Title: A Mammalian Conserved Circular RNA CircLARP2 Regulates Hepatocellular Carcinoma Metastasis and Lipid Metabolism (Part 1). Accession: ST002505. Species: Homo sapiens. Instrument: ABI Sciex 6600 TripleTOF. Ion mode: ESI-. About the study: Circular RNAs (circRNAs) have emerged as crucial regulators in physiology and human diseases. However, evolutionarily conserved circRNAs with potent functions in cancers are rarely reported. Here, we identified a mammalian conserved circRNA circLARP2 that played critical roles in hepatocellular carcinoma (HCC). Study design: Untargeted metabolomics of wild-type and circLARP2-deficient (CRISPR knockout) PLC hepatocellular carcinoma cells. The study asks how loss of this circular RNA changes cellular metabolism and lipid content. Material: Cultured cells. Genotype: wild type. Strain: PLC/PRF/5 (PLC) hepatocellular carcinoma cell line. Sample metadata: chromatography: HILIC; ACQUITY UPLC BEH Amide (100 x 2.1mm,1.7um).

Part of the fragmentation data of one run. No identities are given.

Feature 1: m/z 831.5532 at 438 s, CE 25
m/e|relative abundance
112.9848|100
279.2332|86
241.0120|64
253.2181|58
415.2270|34
152.9961|20
78.9579|17
301.8980|17
582.4008|17
389.3309|16
303.2311|16
428.0199|14

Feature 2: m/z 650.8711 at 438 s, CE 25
m/e|relative abundance
242.9442|100
174.9555|98
310.9334|37
543.2665|21
217.2654|20
191.9642|18
289.8281|18
83.1106|18
208.0546|18

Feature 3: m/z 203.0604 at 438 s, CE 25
m/e|relative abundance
161.0130|100
203.0606|23
118.9657|11
156.9992|7
114.9384|7
158.9976|4

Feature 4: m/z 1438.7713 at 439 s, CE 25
m/e|relative abundance
290.0891|100
87.0081|84
1370.7847|72
649.7966|34
502.8385|32
654.9863|30
218.0142|30
129.8992|30
353.4086|29
296.8441|28
305.3433|28
532.5388|27

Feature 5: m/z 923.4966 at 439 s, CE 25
m/e|relative abundance
855.5069|100
241.0125|26
301.2159|18
255.2336|15
666.7321|11
112.9848|11
391.2329|11
615.0097|10
377.9987|9

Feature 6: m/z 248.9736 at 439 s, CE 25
m/e|relative abundance
112.9849|100
248.9740|80
180.9093|9

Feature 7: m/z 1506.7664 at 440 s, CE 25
m/e|relative abundance
112.9846|100
519.4768|91
470.5838|90
290.0897|90
347.8406|87
296.8436|86
182.7239|84
94.8648|79
100.1770|76
180.0687|73
340.5708|73
118.7270|70
158.0661|67

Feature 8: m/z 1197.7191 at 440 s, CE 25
m/e|relative abundance
214.7990|100
1197.7030|67
113.0242|62
282.3092|50
238.8030|45
123.1484|45

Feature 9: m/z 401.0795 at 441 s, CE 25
m/e|relative abundance
112.9849|100
331.1098|53
357.0891|32
313.0992|20
248.9045|18
264.8753|18
264.9406|17
180.9730|17
265.1502|16
295.7866|13

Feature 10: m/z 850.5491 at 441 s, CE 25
m/e|relative abundance
253.2181|100
171.1020|98
217.9384|59
366.9279|54
740.9313|54
291.3488|54
138.8414|53

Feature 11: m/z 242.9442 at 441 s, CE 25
m/e|relative abundance
174.9560|100
146.9609|26

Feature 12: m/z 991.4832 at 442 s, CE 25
m/e|relative abundance
855.5082|100
301.9443|29
301.2155|25
410.2425|19
267.1240|19
851.5053|18
79.1019|18
151.1114|18
266.9153|15
139.8229|15

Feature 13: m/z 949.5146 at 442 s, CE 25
m/e|relative abundance
881.5232|100
112.9850|45
152.9960|36
530.3596|36
281.2497|35
303.2351|33
387.3184|29
586.7161|27
496.6057|26
105.9608|25

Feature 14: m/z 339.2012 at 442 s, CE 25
m/e|relative abundance
339.2007|100
136.8309|6
186.9280|6
202.9025|6
246.7363|5
134.8265|5

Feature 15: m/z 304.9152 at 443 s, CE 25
m/e|relative abundance
174.9560|100
146.9608|16
304.9140|3

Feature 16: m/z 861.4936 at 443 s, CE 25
m/e|relative abundance
255.2344|100
174.9562|41
793.5140|41
327.2356|40
738.4345|26
239.8157|25
426.8369|23
437.7764|21
121.9674|21
130.0600|21

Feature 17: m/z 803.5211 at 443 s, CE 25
m/e|relative abundance
112.9850|100
550.1345|14
350.1387|13
588.7155|12
339.2269|12

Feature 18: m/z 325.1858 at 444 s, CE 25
m/e|relative abundance
325.1846|100
189.0079|35
174.9554|9
146.9609|7
217.9364|7
104.9530|6
150.1607|4
129.0522|4

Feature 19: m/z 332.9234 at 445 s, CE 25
m/e|relative abundance
112.9849|100
265.1485|27
174.9568|9
217.9405|7
106.1431|7
177.1056|6
96.9142|6
185.7879|6
184.9265|5

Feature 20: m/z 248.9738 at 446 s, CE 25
m/e|relative abundance
112.9850|100
248.9740|76
180.9122|8
180.9239|4

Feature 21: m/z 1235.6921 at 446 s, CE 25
m/e|relative abundance
290.0895|100
312.0715|52
87.0080|39
985.0838|37
300.3306|36
572.5192|36
1185.5824|34
399.0912|32
191.2068|29

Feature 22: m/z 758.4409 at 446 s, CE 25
m/e|relative abundance
327.2329|100
281.2495|51
690.4580|42
380.2197|31
679.0642|27
283.2435|26
472.3262|20
413.2728|20
738.5152|19

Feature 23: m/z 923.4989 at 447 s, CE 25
m/e|relative abundance
855.5146|100
301.9039|39
328.9963|35
844.0399|26
200.8472|23
600.8438|23
241.0147|22
547.4017|22
505.1275|20
722.0176|20
547.7902|19
99.0004|18

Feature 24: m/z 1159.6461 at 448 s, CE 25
m/e|relative abundance
1159.6484|100
736.2978|10
281.2796|9
279.0335|9
389.9825|8
374.3051|8
363.2691|8

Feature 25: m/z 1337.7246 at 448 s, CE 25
m/e|relative abundance
290.1179|100
767.5657|94
419.6955|89
325.1195|89
105.8489|89

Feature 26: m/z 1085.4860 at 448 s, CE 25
m/e|relative abundance
881.5221|100
214.7898|51
330.9842|26
398.9699|25
112.9853|24
504.4935|23
338.9559|21
688.4286|20
301.9545|19

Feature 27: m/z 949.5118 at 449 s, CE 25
m/e|relative abundance
881.5221|100
241.0125|25
281.2506|25
417.2425|12
301.2187|12
579.2991|10
152.9949|8
328.9969|8
301.9015|7
279.2338|6
303.2358|5
297.0409|4
112.9847|4
310.9814|4
223.0022|4
257.2352|4
356.2643|3

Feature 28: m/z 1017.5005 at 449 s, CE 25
m/e|relative abundance
881.5208|100
241.0129|22
215.0694|18
281.2499|16
417.2447|10
433.4854|9
301.2181|9
396.9800|9
101.8588|7

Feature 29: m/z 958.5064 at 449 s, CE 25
m/e|relative abundance
112.9849|100
923.7346|13
571.5569|12
328.0618|12
111.8951|11
355.0625|11
354.9253|11

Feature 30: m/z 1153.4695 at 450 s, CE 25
m/e|relative abundance
881.5198|100
398.9694|57
241.0122|41
112.9850|40
909.2947|40
489.5107|38
371.8602|36
117.9200|34
150.8842|33
